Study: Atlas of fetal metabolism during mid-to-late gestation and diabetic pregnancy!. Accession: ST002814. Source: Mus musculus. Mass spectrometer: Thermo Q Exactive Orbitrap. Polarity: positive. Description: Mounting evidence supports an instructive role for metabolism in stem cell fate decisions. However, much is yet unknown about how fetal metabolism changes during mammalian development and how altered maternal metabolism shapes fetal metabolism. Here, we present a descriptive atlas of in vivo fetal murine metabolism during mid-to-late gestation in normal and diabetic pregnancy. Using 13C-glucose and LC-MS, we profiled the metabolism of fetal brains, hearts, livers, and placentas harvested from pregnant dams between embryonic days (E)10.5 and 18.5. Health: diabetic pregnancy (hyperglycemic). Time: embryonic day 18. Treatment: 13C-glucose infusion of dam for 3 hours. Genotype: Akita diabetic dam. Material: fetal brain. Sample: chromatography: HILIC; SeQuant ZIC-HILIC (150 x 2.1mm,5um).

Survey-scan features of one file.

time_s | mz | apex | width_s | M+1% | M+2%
385 | 175.0454 | 4.3e4 | 19 | - | -
385 | 428.1309 | 4.2e4 | 12 | - | -
385 | 158.0811 | 3.9e4 | 38 | - | -
385 | 147.0223 | 2.8e4 | 19 | - | -
385 | 260.0736 | 2.8e4 | 25 | - | -
385 | 191.1274 | 2.3e4 | 31 | - | -
388 | 212.1764 | 1.2e5 | 72 | - | -
388 | 219.0263 | 7.9e4 | 37 | - | -
388 | 139.0177 | 7.3e4 | 50 | - | -
388 | 279.1182 | 6.9e4 | 22 | - | -
388 | 209.0725 | 6.5e4 | 15 | - | -
388 | 206.0625 | 5.9e4 | 22 | - | -
388 | 270.1191 | 5.7e4 | 25 | - | -
388 | 145.0493 | 5.0e4 | 25 | - | -
388 | 129.0659 | 4.8e4 | 19 | - | -
388 | 212.1165 | 3.7e4 | 25 | - | -
388 | 480.1263 | 3.4e4 | 16 | - | -
388 | 212.0750 | 3.3e4 | 35 | - | -
388 | 104.0991 | 2.9e4 | 22 | - | -
388 | 291.0210 | 2.7e4 | 19 | - | -
388 | 156.0324 | 2.7e4 | 12 | - | -
388 | 445.1642 | 1.7e4 | 16 | - | -
391 | 269.0391 | 2.0e5 | 22 | - | -
391 | 162.0761 | 9.4e4 | 32 | - | -
391 | 275.1345 | 8.1e4 | 22 | - | -
391 | 344.0891 | 5.7e4 | 25 | - | -
391 | 230.0419 | 5.1e4 | 19 | - | -
391 | 342.2014 | 4.7e4 | 32 | - | -
391 | 160.0606 | 4.2e4 | 19 | - | -
391 | 277.0887 | 4.2e4 | 25 | - | -
391 | 163.0712 | 4.0e4 | 19 | - | -
391 | 419.1374 | 4.0e4 | 16 | - | -
391 | 199.0364 | 3.5e4 | 16 | - | -
391 | 414.1394 | 3.4e4 | 25 | - | -
391 | 213.0155 | 3.2e4 | 16 | - | -
391 | 104.0826 | 2.8e4 | 34 | - | -
391 | 305.1271 | 2.6e4 | 16 | - | -
391 | 215.1387 | 2.5e4 | 35 | - | -
391 | 122.0965 | 2.4e4 | 25 | - | -
391 | 156.1020 | 2.4e4 | 22 | - | -
391 | 207.0657 | 2.3e4 | 31 | - | -
391 | 334.1390 | 1.6e4 | 13 | - | -
391 | 224.1280 | 1.2e4 | 16 | - | -
395 | 208.1905 | 1.9e5 | 584 | - | -
395 | 167.0482 | 1.5e5 | 28 | - | -
395 | 262.1282 | 7.9e4 | 22 | - | -
395 | 76.0399 | 7.8e4 | 50 | - | -
395 | 212.0151 | 7.1e4 | 50 | - | -
395 | 168.0765 | 6.1e4 | 22 | - | -
395 | 413.0964 | 5.6e4 | 19 | - | -
395 | 217.1068 | 3.6e4 | 37 | - | -
395 | 295.1131 | 2.4e4 | 28 | - | -
395 | 104.0430 | 2.3e4 | 22 | - | -
395 | 246.1333 | 2.1e4 | 28 | - | -
395 | 127.0390 | 1.9e4 | 12 | - | -
395 | 193.1333 | 1.9e4 | 25 | - | -
395 | 118.1007 | 1.7e4 | 16 | - | -
398 | 192.0500 | 2.1e5 | 44 | - | -
398 | 204.0977 | 8.6e4 | 28 | 21 | -
398 | 254.0689 | 5.8e4 | 25 | - | -
398 | 164.0665 | 5.3e4 | 31 | - | -
398 | 199.1003 | 5.1e4 | 38 | - | -
398 | 330.1290 | 4.5e4 | 19 | - | -
398 | 810.1316 | 4.2e4 | 13 | - | -
398 | 208.0449 | 3.4e4 | 37 | - | -
398 | 186.1066 | 3.4e4 | 31 | - | -
398 | 127.0501 | 3.1e4 | 16 | - | -
398 | 236.1123 | 3.0e4 | 34 | - | -
398 | 230.1142 | 3.0e4 | 31 | - | -
398 | 157.1222 | 1.9e4 | 22 | - | -
398 | 218.1020 | 1.7e4 | 13 | - | -
401 | 322.1061 | 1.8e5 | 22 | 16 | -
401 | 225.0714 | 1.2e5 | 44 | - | -
401 | 210.0606 | 9.8e4 | 34 | - | -
401 | 248.1123 | 7.0e4 | 22 | - | -
401 | 183.0433 | 6.7e4 | 28 | - | -
401 | 286.1489 | 6.5e4 | 25 | - | -
401 | 351.1577 | 5.6e4 | 19 | - | -
401 | 304.0860 | 4.5e4 | 16 | - | -
401 | 250.0737 | 2.8e4 | 19 | - | -
401 | 190.1185 | 2.8e4 | 31 | - | -
401 | 192.0863 | 2.5e4 | 16 | - | -
401 | 272.1333 | 2.4e4 | 22 | - | -
401 | 487.2124 | 2.3e4 | 16 | - | -
401 | 234.1081 | 2.2e4 | 25 | - | -
401 | 190.0496 | 1.7e4 | 16 | - | -
404 | 241.1290 | 2.2e5 | 22 | 11 | -
404 | 189.1062 | 1.5e5 | 19 | - | -
404 | 208.0781 | 1.4e5 | 19 | - | -
404 | 212.0864 | 1.3e5 | 25 | - | -
404 | 176.1279 | 1.0e5 | 22 | - | -
404 | 332.0746 | 9.5e4 | 22 | - | -
404 | 350.1009 | 9.1e4 | 22 | - | -
404 | 192.0653 | 8.6e4 | 22 | - | -
404 | 165.0756 | 8.4e4 | 22 | - | -
404 | 440.2050 | 8.3e4 | 66 | - | -
404 | 384.1489 | 7.2e4 | 28 | - | -
404 | 416.1555 | 5.9e4 | 19 | - | -
404 | 190.0820 | 5.8e4 | 25 | - | -
404 | 309.0412 | 5.5e4 | 25 | - | -
